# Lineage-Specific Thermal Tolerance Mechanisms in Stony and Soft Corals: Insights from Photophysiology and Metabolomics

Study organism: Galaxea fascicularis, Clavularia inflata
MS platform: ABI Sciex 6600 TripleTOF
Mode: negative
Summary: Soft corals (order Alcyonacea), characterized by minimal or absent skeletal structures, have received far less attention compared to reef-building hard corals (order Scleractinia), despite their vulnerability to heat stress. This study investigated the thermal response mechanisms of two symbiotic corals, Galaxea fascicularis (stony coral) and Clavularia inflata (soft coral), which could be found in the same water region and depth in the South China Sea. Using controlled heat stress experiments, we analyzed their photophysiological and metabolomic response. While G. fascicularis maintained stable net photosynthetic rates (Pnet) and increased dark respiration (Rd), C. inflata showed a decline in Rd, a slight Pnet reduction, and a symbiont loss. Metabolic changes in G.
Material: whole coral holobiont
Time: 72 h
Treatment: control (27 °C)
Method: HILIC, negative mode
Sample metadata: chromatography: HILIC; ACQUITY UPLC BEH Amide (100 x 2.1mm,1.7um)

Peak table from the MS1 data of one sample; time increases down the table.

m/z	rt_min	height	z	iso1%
705.332	3.98	1.6e3	-	-
401.237	3.99	3.0e3	-	-
318.993	3.99	2.5e3	-	-
274.992	4.01	2.8e3	-	-
712.327	4.01	1.9e3	1	35
268.995	4.02	3.4e3	-	-
240.060	4.02	2.6e3	-	-
333.048	4.02	2.1e3	-	-
423.054	4.02	1.9e3	-	-
259.012	4.03	1.5e4	1	10
451.087	4.03	2.9e3	1	14
405.046	4.03	2.2e3	-	-
469.096	4.04	3.8e3	1	13
699.190	4.05	2.7e3	1	42
630.336	4.05	2.3e3	-	-
594.356	4.06	2.0e4	-	-
657.352	4.06	1.2e4	1	26
116.930	4.06	6.4e3	-	-
194.905	4.06	4.2e3	-	-
76.970	4.06	3.7e3	-	-
639.167	4.06	2.4e3	-	-
560.871	4.06	2.2e3	-	-
339.900	4.06	1.8e3	-	-
337.902	4.08	3.7e3	-	-
256.057	4.09	1.2e4	1	10
220.081	4.09	5.3e3	-	-
248.187	4.09	2.1e3	-	-
283.077	4.10	2.3e4	1	8
119.034	4.10	1.7e3	-	-
1097.782	4.14	3.0e3	1	55
176.970	4.14	1.6e3	-	-
221.091	4.19	2.7e3	-	-
236.991	4.20	1.1e4	-	-
159.014	4.20	7.7e3	-	-
282.083	4.20	2.6e3	-	-
713.299	4.20	2.1e3	-	-
284.170	4.21	3.6e3	1	14
713.303	4.21	2.9e3	-	-
299.004	4.21	2.5e3	-	-
238.989	4.21	2.1e3	-	-
332.144	4.22	3.3e3	1	14
283.028	4.24	3.8e3	1	23
317.002	4.25	9.6e3	1	23
516.999	4.25	2.9e3	1	27
237.992	4.25	2.3e3	-	-
459.011	4.25	2.2e3	-	-
374.990	4.27	1.7e4	1	12
301.025	4.27	1.2e4	-	-
344.036	4.27	7.9e3	-	-
332.979	4.27	4.6e3	-	-
302.026	4.27	4.5e3	-	-
157.035	4.27	4.4e3	-	-
303.023	4.27	4.4e3	1	20
274.992	4.27	3.1e3	1	18
259.014	4.27	2.9e3	1	21
343.035	4.28	2.0e4	-	-
372.175	4.28	1.5e4	1	19
174.992	4.28	1.5e4	-	-
345.033	4.28	7.9e3	1	22
378.993	4.28	2.0e3	-	-
595.341	4.29	4.1e3	1	43
430.084	4.29	3.6e3	1	32
212.084	4.29	3.2e3	-	-
501.021	4.29	2.9e3	1	50
446.061	4.29	1.9e3	-	-
119.016	4.29	1.6e3	-	-
1053.572	4.29	1.6e3	-	-
272.098	4.30	1.3e4	1	25
288.074	4.30	1.3e4	-	-
414.108	4.30	1.9e3	-	-
152.995	4.31	2.4e3	-	-
242.058	4.31	1.9e3	-	-
146.082	4.31	1.8e3	-	-
164.071	4.32	1.4e4	1	11
304.097	4.32	5.6e3	1	12
544.310	4.32	3.6e3	-	-
458.221	4.32	3.3e3	1	23
283.162	4.33	3.6e3	1	20
129.681	4.33	2.2e3	-	-
247.165	4.34	2.1e4	1	14
763.470	4.34	1.8e4	1	30
410.247	4.34	1.1e4	-	-
646.390	4.34	9.1e3	-	-
1020.570	4.34	3.4e3	-	-
1153.626	4.34	2.1e3	1	44
787.417	4.34	1.9e3	-	-
865.540	4.34	1.6e3	-	-
102.056	4.35	1.1e4	1	3
116.071	4.35	3.9e3	-	-
919.470	4.35	3.4e3	-	-
1036.548	4.35	2.4e3	-	-
387.186	4.35	2.4e3	-	-
75.009	4.35	1.9e3	-	-
518.258	4.36	4.0e3	1	27
60.017	4.36	3.5e3	-	-
187.071	4.36	3.1e3	-	-
300.100	4.37	4.6e3	-	-
597.319	4.38	1.0e4	1	32
411.250	4.38	1.6e3	-	-
529.306	4.39	8.5e3	1	19
178.071	4.39	7.9e3	-	-
318.102	4.39	5.4e3	-	-
295.149	4.39	4.6e3	-	-
903.494	4.39	4.3e3	1	55
764.461	4.39	4.2e3	-	-
786.412	4.39	4.2e3	-	-
802.391	4.39	3.7e3	-	-
669.334	4.39	3.3e3	-	-
552.257	4.39	3.3e3	1	30
685.313	4.39	2.6e3	-	-
1137.648	4.39	2.4e3	1	73
334.080	4.39	2.2e3	-	-
647.387	4.39	2.0e3	1	28
1021.571	4.39	2.0e3	-	-
568.234	4.39	1.9e3	1	30
320.110	4.41	1.9e3	-	-
351.175	4.42	2.4e4	1	18
240.061	4.42	1.5e4	1	12
220.081	4.42	1.0e4	-	-
319.111	4.42	6.5e3	-	-
387.221	4.42	1.6e3	-	-
305.016	4.43	1.0e4	1	10
515.157	4.43	9.6e3	1	20
455.136	4.43	7.8e3	1	17
119.034	4.43	3.7e3	-	-
138.019	4.43	3.3e3	-	-
288.074	4.44	9.9e3	1	14
310.175	4.44	7.3e3	-	-
231.097	4.44	4.7e3	1	8
227.138	4.44	3.5e3	-	-
186.039	4.44	1.6e3	-	-
226.082	4.45	5.4e3	1	12
274.094	4.45	1.9e3	-	-
159.014	4.46	9.5e3	1	19
146.045	4.46	5.9e3	-	-
177.039	4.46	5.7e3	-	-
161.043	4.46	5.5e3	1	7
516.999	4.46	4.1e3	-	-
142.050	4.46	3.0e3	-	-
469.098	4.46	2.5e3	-	-
430.082	4.46	2.5e3	1	23
156.982	4.46	2.0e3	-	-
378.992	4.46	1.8e3	-	-
144.029	4.46	1.7e3	-	-
394.978	4.46	1.7e3	1	35
147.029	4.46	1.7e3	-	-
343.034	4.47	2.7e4	1	38
374.989	4.47	2.3e4	1	12
301.024	4.47	1.4e4	-	-
220.994	4.47	7.2e3	1	9
173.011	4.47	6.4e3	-	-
256.057	4.47	6.3e3	-	-
302.025	4.47	5.5e3	-	-
303.023	4.47	5.4e3	1	17
157.034	4.47	5.3e3	-	-
222.097	4.47	4.4e3	1	7
483.252	4.47	3.8e3	-	-
318.998	4.47	3.6e3	-	-
501.021	4.47	3.6e3	-	-
610.352	4.47	2.7e3	1	30
299.003	4.47	2.6e3	-	-
273.099	4.47	2.5e3	-	-
430.086	4.47	2.4e3	-	-
459.011	4.47	2.3e3	1	45
246.062	4.47	2.0e3	-	-
502.023	4.47	1.9e3	-	-
315.037	4.47	1.8e3	-	-
503.020	4.47	1.7e3	-	-
451.084	4.47	1.6e3	-	-
200.392	4.47	1.6e3	-	-
236.991	4.48	1.0e4	-	-
258.056	4.48	3.0e3	-	-
989.436	4.48	2.2e3	-	-
317.002	4.49	1.2e4	-	-
416.109	4.49	8.1e3	1	16
596.372	4.49	4.9e3	1	30
283.077	4.49	4.7e3	-	-
459.188	4.49	2.7e3	-	-
413.200	4.49	2.4e3	-	-
989.424	4.49	2.3e3	-	-
259.013	4.50	6.6e3	-	-
814.295	4.50	5.1e3	1	40
711.318	4.50	2.2e3	1	44
176.970	4.50	1.7e3	-	-
139.025	4.51	4.5e3	-	-
441.014	4.51	2.0e3	-	-
632.288	4.51	1.7e3	1	30
365.119	4.53	1.3e4	1	26
189.102	4.53	1.2e4	1	11
187.107	4.53	8.6e3	1	9
182.031	4.53	7.1e3	1	6
381.096	4.53	6.3e3	-	-
659.368	4.53	5.6e3	1	26
523.105	4.53	2.5e3	1	19
441.114	4.53	2.5e3	1	18
207.112	4.53	2.2e3	-	-
632.346	4.53	2.2e3	-	-
447.114	4.53	1.6e3	-	-
309.111	4.54	1.5e4	1	12
402.094	4.54	1.3e4	1	18
